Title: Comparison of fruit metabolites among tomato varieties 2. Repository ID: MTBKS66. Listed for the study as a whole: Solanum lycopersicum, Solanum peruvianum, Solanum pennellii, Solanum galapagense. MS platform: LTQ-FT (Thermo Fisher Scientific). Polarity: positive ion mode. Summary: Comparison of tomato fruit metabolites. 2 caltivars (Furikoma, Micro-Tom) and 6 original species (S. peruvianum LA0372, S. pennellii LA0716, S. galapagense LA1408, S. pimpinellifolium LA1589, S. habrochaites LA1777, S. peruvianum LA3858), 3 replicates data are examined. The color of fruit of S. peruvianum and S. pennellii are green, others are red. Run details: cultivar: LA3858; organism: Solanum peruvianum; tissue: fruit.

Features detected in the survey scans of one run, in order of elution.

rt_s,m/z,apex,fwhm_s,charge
2649,1139.615,1.1e4,14,-
2649,239.212,9.8e3,26,-
2649,784.597,9.1e3,19,-
2649,609.309,7.7e3,14,-
2649,380.044,6.6e3,26,-
2651,266.233,2.2e4,52,-
2651,311.996,9.9e3,28,-
2651,610.263,9.3e3,14,-
2651,380.038,8.4e3,48,-
2654,609.239,6.5e3,12,-
2656,308.001,2.0e4,12,-
2656,782.505,1.5e4,96,-
2656,731.545,9.6e3,9,-
2656,758.599,6.9e3,12,-
2656,236.186,5.9e3,10,-
2656,378.020,4.5e3,10,-
2658,380.028,1.8e4,12,-
2663,697.486,1.3e4,58,-
2663,235.129,5.7e3,19,-
2665,783.592,3.5e4,88,-
2665,540.939,1.2e4,60,-
2666,376.022,6.0e3,14,-
2668,376.050,5.6e3,8,-
2671,818.416,1.2e4,24,2
2671,810.883,7.3e3,26,-
2671,378.062,4.7e3,19,-
2673,404.354,1.7e4,34,-
2673,541.617,1.0e4,16,-
2677,786.498,1.2e4,29,-
2677,758.588,1.1e4,31,-
2677,811.401,8.6e3,16,-
2677,1101.659,7.5e3,41,-
2680,239.212,9.5e3,12,-
2682,378.047,1.0e4,57,-
2682,522.358,9.0e3,17,-
2685,744.557,1.3e4,40,-
2685,236.177,6.7e3,17,-
2687,325.322,2.2e4,28,-
2687,284.295,1.6e4,21,-
2687,784.548,9.5e3,14,-
2689,876.610,2.0e4,33,1
2689,1392.855,1.3e4,28,-
2689,327.272,1.1e4,33,-
2689,610.302,5.3e3,31,-
2692,376.023,5.8e3,14,-
2694,380.029,2.2e4,55,-
2694,783.508,7.2e3,17,-
2694,142.098,6.3e3,14,-
2696,1495.805,1.2e4,26,-
2696,1139.612,8.1e3,10,-
2696,235.174,6.6e3,19,-
2697,1390.781,6.6e3,12,-
2699,607.268,1.3e4,21,-
2699,758.587,1.0e4,9,-
2699,730.543,7.5e3,27,-
2699,609.241,6.4e3,12,-
2701,279.159,3.9e4,10,-
2701,783.605,1.5e4,19,-
2701,724.415,1.0e4,10,-
2702,309.998,2.1e4,19,-
2704,247.118,1.0e4,14,-
2707,758.602,5.4e3,15,-
2707,782.627,5.3e3,12,-
2709,722.510,1.3e4,19,-
2713,279.160,3.2e4,14,-
2713,1120.737,6.1e3,15,-
2714,1390.782,8.1e3,19,-
2714,810.442,5.7e3,10,-
2716,609.260,1.8e4,10,-
2716,698.488,9.6e3,7,-
2719,540.604,1.3e4,31,3
2719,782.488,5.9e3,15,-
2723,309.998,2.2e4,22,-
2723,678.481,1.2e4,14,-
2725,381.036,3.0e4,84,-
2725,470.358,9.9e3,21,-
2725,784.595,9.7e3,10,-
2725,235.185,6.4e3,31,-
2726,782.586,6.4e4,28,-
2726,1390.856,2.6e4,152,1
2726,249.206,2.1e4,127,-
2726,758.588,1.2e4,9,-
2728,410.762,1.7e4,24,-
2728,810.380,9.0e3,32,2
2728,378.047,7.9e3,26,-
2730,430.369,2.8e4,24,-
2730,818.914,1.1e4,9,-
2730,1094.861,8.5e3,17,-
2731,297.243,1.4e4,9,-
2731,541.617,1.2e4,43,-
2731,1140.618,8.0e3,48,-
2735,634.455,1.5e4,14,-
2735,345.283,5.8e3,12,-
2737,783.505,5.8e3,8,-
2738,610.189,9.9e3,9,-
2740,783.592,2.5e4,76,-
2740,1390.778,1.0e4,35,-
2740,377.856,5.3e3,14,-
2745,308.001,2.3e4,42,-
2745,590.429,1.8e4,16,-
2745,808.589,1.1e4,82,-
2747,758.588,9.1e3,19,-
2747,1123.601,5.5e3,14,-
2749,327.272,1.4e4,46,-
2749,744.556,1.4e4,66,-
2749,410.762,1.2e4,35,-
2749,818.415,1.0e4,17,-
2750,309.998,2.1e4,40,-
2750,697.484,2.0e4,107,-
2750,325.238,1.9e4,10,-
2750,811.402,9.4e3,26,-
2750,380.042,6.8e3,54,-
2752,310.311,4.0e4,33,-
2752,379.035,1.3e4,119,-
2752,345.283,1.0e4,15,-
2754,546.401,1.6e4,17,-
2754,540.939,1.2e4,33,-
2756,783.555,4.0e4,81,-
2756,376.023,6.3e3,16,-
2761,610.188,1.1e4,14,-
2762,468.421,3.2e4,17,-
2762,502.375,1.5e4,11,-
2764,784.560,1.3e4,29,-
2764,540.624,5.7e3,14,-
2766,381.036,2.5e4,14,-
2768,1392.858,9.1e3,24,-
2768,609.241,6.3e3,36,-
2770,609.292,3.1e4,16,-
2770,818.917,1.2e4,42,-
2770,239.212,8.8e3,17,-
2770,1142.669,7.7e3,14,-
2771,887.574,1.1e4,17,-
2771,469.347,7.8e3,21,-
2771,378.020,6.0e3,14,-
2773,367.286,2.1e4,10,-
2773,1094.860,1.5e4,38,1
2773,1253.536,1.3e4,26,-
2773,541.274,8.3e3,21,-
2776,382.030,1.7e4,136,-
2776,458.349,1.0e4,17,-
2778,541.616,1.4e4,42,-
2778,1103.709,1.1e4,33,-
2778,311.995,9.6e3,33,-
2778,810.438,8.1e3,61,-
2783,309.998,2.0e4,17,-
2783,376.023,6.1e3,28,-
2785,308.001,2.4e4,29,-
2785,327.272,1.2e4,31,-
2785,782.619,9.1e3,29,-
2787,381.036,2.5e4,19,-
2787,811.402,9.7e3,21,-
2788,610.263,8.7e3,26,-
2788,1101.662,7.0e3,24,-
2790,249.206,1.5e4,10,-
2792,609.312,8.1e3,38,-
2792,235.175,7.1e3,36,-
2795,540.604,1.1e4,19,-
2801,309.998,2.2e4,17,-
2801,410.762,1.2e4,17,-
2801,235.185,6.3e3,49,-
2802,427.394,3.1e4,10,-
2802,810.383,1.2e4,36,-
2804,697.484,1.3e4,33,-
2804,540.623,7.6e3,21,-
2806,367.283,3.1e4,12,-
2806,611.184,8.7e3,21,-
2809,811.923,2.8e4,88,-
2809,609.240,7.4e3,33,-
2809,609.421,5.3e3,19,-
2811,349.275,2.1e4,12,-
2811,540.604,1.2e4,9,-
2813,975.562,2.7e4,9,1
2813,308.001,2.5e4,24,-
2813,249.206,1.5e4,50,-
2813,376.050,7.1e3,95,-
2814,1103.707,9.7e3,12,-
2814,784.545,6.6e3,17,-
2818,309.998,2.4e4,28,-
2818,610.187,1.4e4,89,-
2820,403.233,2.6e4,9,-
2820,1126.690,9.1e3,17,-
2820,1124.721,7.5e3,14,-
2820,376.023,6.7e3,12,-
2821,377.046,6.6e3,52,-
2823,469.347,8.3e3,52,-
2825,784.560,7.8e3,15,-
2825,1125.648,7.2e3,15,-
2827,818.916,1.1e4,26,-
2827,1101.658,1.0e4,20,-
2828,1140.619,1.2e4,21,-
2828,235.175,9.8e3,17,-
2828,311.995,6.2e3,12,-
2830,409.383,2.9e4,19,1
2830,759.546,6.8e3,19,-
2830,783.604,4.8e3,14,-
2832,1141.663,2.4e4,334,-
2832,818.414,1.0e4,26,-
2832,758.587,7.6e3,9,-
2834,308.001,2.6e4,31,-
2834,327.272,1.4e4,48,-
2834,1254.538,8.9e3,15,-
2835,783.544,1.9e4,17,-
2835,812.422,1.2e4,18,-
2835,540.939,9.8e3,42,-
2835,236.181,6.9e3,26,-
2842,611.277,8.4e3,10,-
2843,540.604,1.3e4,52,-
2847,266.233,1.9e4,21,-
2847,726.362,1.7e4,101,-
2847,249.206,1.5e4,121,-
2847,888.575,1.0e4,16,-
2847,541.274,8.5e3,16,-
2847,784.560,7.1e3,6,-
2850,380.042,7.5e3,51,-
2852,783.545,1.8e4,22,-
2852,382.030,1.4e4,18,-
2852,409.377,1.0e4,21,-
2852,782.505,6.3e3,10,-
2853,1064.661,2.6e4,22,1
2853,456.378,2.0e4,23,-
2853,469.348,6.7e3,24,-
2853,143.060,6.4e3,11,-
2855,783.555,2.5e4,67,-
2855,1123.604,1.1e4,21,-
2855,609.310,7.1e3,39,-
2855,1095.864,6.7e3,10,-
2860,308.001,2.3e4,13,-
2860,409.379,8.9e3,11,-
2860,810.883,7.4e3,13,-
2861,1079.625,2.8e4,34,-
2861,1139.615,1.3e4,18,1
2861,610.262,1.0e4,10,-
2863,309.998,2.5e4,15,-
2863,509.304,1.5e4,31,-
2864,367.284,2.5e4,6,-
2864,887.572,1.5e4,55,-
2864,540.621,7.4e3,39,-
2864,784.560,7.1e3,23,-
2866,502.390,2.0e4,36,-
2866,489.378,1.5e4,21,-
2866,818.917,1.3e4,18,-
2868,384.312,3.8e4,10,-
2868,744.557,8.4e3,15,-
2869,367.285,4.2e4,8,-
2869,975.561,2.9e4,12,1
2869,389.267,1.4e4,10,-
2869,783.591,1.3e4,47,-
2871,471.348,2.0e4,29,-
2871,811.401,1.1e4,54,-
2871,236.186,7.2e3,10,-
2873,488.375,3.8e4,31,-
2873,381.036,2.6e4,61,-
2873,311.995,9.2e3,15,-
2873,1101.661,8.1e3,18,-
2874,308.001,2.6e4,10,-
2874,1080.629,2.1e4,29,-
2874,585.453,2.1e4,23,-
2874,493.330,1.9e4,28,-
2874,468.421,1.2e4,75,-
2874,765.537,1.2e4,27,-
2874,611.276,6.2e3,10,-
2876,409.384,5.7e4,64,1
2876,427.399,1.2e4,49,-
2876,541.616,1.0e4,13,-
2876,540.938,8.6e3,26,-
2876,488.366,7.9e3,21,-
2878,747.508,2.2e4,22,1
2878,427.389,2.2e4,49,1
2879,783.606,7.0e3,10,-
2881,764.534,2.9e4,27,-
2881,810.383,9.6e3,12,-
2883,409.379,8.4e3,24,-
2883,235.156,5.8e3,20,-
2884,308.001,2.6e4,8,-
2884,609.240,7.9e3,53,-
2884,709.482,7.0e3,17,-
2884,378.020,6.0e3,30,-
2886,381.036,3.0e4,27,-
2886,382.030,2.3e4,55,-
2886,336.327,1.6e4,17,-
2886,236.178,8.8e3,36,-
2886,376.023,7.8e3,81,-
2886,1102.662,7.3e3,36,-
2886,810.937,7.1e3,13,-
2888,309.998,2.7e4,46,-
2889,782.551,4.3e4,58,-
2889,540.939,1.1e4,32,-
2891,308.001,2.3e4,10,-
2893,1124.646,1.9e4,10,-
2894,810.398,2.0e4,401,-
2894,697.483,1.2e4,71,-
2894,810.884,9.8e3,22,-
2898,1123.604,8.9e3,14,-
2898,470.357,7.9e3,10,-
2903,784.593,5.5e3,22,-
2905,1126.690,9.8e3,27,-
2906,410.387,1.2e4,17,-
2908,702.538,1.1e4,17,-
2908,1123.720,7.8e3,15,-
2910,1253.535,1.7e4,53,-
2910,1140.618,8.1e3,33,-
2911,428.398,2.9e4,31,-
2915,308.001,2.5e4,21,-
2915,818.916,1.0e4,14,-
2915,1094.857,9.0e3,14,-
2917,726.361,1.5e4,24,-
2917,382.029,1.4e4,14,-
2918,381.036,3.2e4,29,-
2918,752.444,1.5e4,14,-
2918,810.380,8.5e3,31,2
2918,376.024,5.7e3,16,-
2920,427.388,1.2e4,40,-
2922,1103.706,1.1e4,22,-
2922,783.591,9.6e3,22,-
2924,609.291,4.0e4,21,-
2924,309.998,2.6e4,9,-
2924,469.348,8.7e3,34,-
2925,796.589,1.5e4,60,-
2925,658.511,1.2e4,14,-
2925,235.185,6.6e3,12,-
2927,470.358,1.0e4,17,-
2927,611.278,9.3e3,14,-
2929,380.037,9.5e3,31,-
2929,378.020,5.2e3,9,-
2930,609.311,7.3e3,24,-
2934,367.285,1.4e4,11,-
2936,384.311,1.8e4,9,-
2936,975.561,1.3e4,9,-
2936,810.436,9.3e3,37,-
2936,1125.648,8.7e3,47,-
2937,309.998,2.3e4,30,-
2937,359.749,1.3e4,25,-
2937,811.400,1.1e4,23,-
2937,378.046,9.0e3,73,-
2937,1101.661,8.4e3,46,-
2939,1254.539,1.2e4,40,-
2941,1123.642,2.3e4,124,-
2941,235.175,8.3e3,31,-
2943,1123.603,1.0e4,23,-
2948,381.036,2.2e4,18,-
2948,269.811,1.1e4,13,-
2950,700.538,1.6e4,30,-
2950,783.591,6.7e3,14,-
2952,1142.663,1.0e4,25,-
2954,540.939,1.3e4,20,-
2954,732.548,5.1e3,20,-
2955,377.046,7.0e3,20,-
2957,611.277,7.9e3,27,-
2959,732.564,4.0e4,27,1
2959,739.512,2.1e4,91,-
2959,1366.856,1.0e4,14,-
2959,236.178,6.5e3,18,-
2961,308.001,2.8e4,75,-
2961,810.884,1.1e4,29,-
2961,756.557,8.3e3,14,-
2961,380.042,6.8e3,56,-
2963,1125.638,5.6e3,16,-
2964,309.998,2.3e4,11,-
2964,526.432,1.8e4,22,-
2964,658.511,1.1e4,38,-
2964,625.277,6.3e3,14,-
2964,760.558,4.1e3,16,-
2968,553.263,1.1e4,29,3
2968,609.241,6.5e3,16,-
2970,309.998,2.4e4,18,-
2970,540.604,1.3e4,22,-
2972,738.509,5.2e4,63,-
2972,309.243,1.4e4,14,-
2972,359.747,1.3e4,18,-
2972,607.254,7.0e3,11,-
2972,377.033,6.7e3,25,-
2973,614.485,1.5e4,22,-
2973,482.407,1.2e4,25,-
2975,758.599,9.4e3,18,-
2977,249.206,1.4e4,56,-
2979,744.556,9.9e3,31,-
2979,237.187,7.5e3,34,-
2981,376.042,4.1e4,144,-
2981,810.380,1.3e4,41,-
2981,610.298,1.1e4,16,-
2981,470.357,1.0e4,16,-
2986,611.277,7.3e3,29,-
2988,759.543,1.4e4,9,-
2988,469.347,5.7e3,20,-
2988,810.436,5.6e3,14,-
2990,438.380,1.4e4,14,-
2990,1254.540,1.1e4,40,-
2990,1140.618,1.1e4,31,-
2990,269.808,1.1e4,14,-
2990,235.175,7.2e3,14,-
2991,782.551,1.9e4,7,-
2991,1125.649,6.4e3,29,-
2993,469.355,2.8e4,105,1
2993,570.459,1.7e4,29,-
2993,376.023,8.2e3,16,-
2995,378.020,4.5e3,29,-
2997,609.291,3.1e4,20,-
2997,359.752,9.8e3,20,-
2999,539.622,1.3e4,20,-
3000,610.262,1.0e4,23,-
